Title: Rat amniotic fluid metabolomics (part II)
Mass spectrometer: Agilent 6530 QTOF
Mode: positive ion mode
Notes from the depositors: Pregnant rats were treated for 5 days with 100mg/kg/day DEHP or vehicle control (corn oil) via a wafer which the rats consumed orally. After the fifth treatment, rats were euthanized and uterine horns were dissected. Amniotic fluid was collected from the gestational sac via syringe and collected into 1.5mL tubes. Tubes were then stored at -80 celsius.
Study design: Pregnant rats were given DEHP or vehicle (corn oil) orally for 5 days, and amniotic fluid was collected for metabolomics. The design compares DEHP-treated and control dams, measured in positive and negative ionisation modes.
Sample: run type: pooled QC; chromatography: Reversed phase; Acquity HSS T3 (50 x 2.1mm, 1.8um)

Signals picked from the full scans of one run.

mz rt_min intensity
458.273 2.09 5.1e4
209.092 2.16 6.5e4
125.986 2.33 6.9e4
188.033 2.47 4.4e4
166.052 2.48 3.5e6
120.048 2.48 7.3e5
122.056 2.62 1.5e5
233.619 2.72 3.4e4
152.071 3.05 4.9e4
174.053 3.05 6.9e4
237.159 3.25 3.9e4
157.084 3.40 6.6e4
435.696 3.42 3.5e4
181.072 3.45 5.6e4
231.171 3.53 3.8e4
595.281 3.55 4.1e4
205.098 3.57 2.3e6
188.071 3.57 1.1e6
189.070 3.57 5.1e5
409.188 3.57 6.1e4
207.218 3.57 6.0e4
227.080 3.58 7.5e4
157.084 3.76 1.4e5
220.120 3.85 2.6e5
399.236 3.86 7.7e4
207.111 3.89 7.5e4
391.220 4.04 4.3e4
261.149 4.05 5.5e4
247.144 4.10 4.9e4
181.072 4.20 1.6e5
157.084 4.33 1.8e5
136.074 4.46 1.7e5
114.092 4.46 8.3e4
246.171 4.56 4.1e4
261.145 4.57 4.6e4
121.051 4.69 4.4e4
333.707 4.72 4.6e4
351.525 4.78 2.9e5
526.783 4.78 1.2e5
202.048 4.78 6.9e4
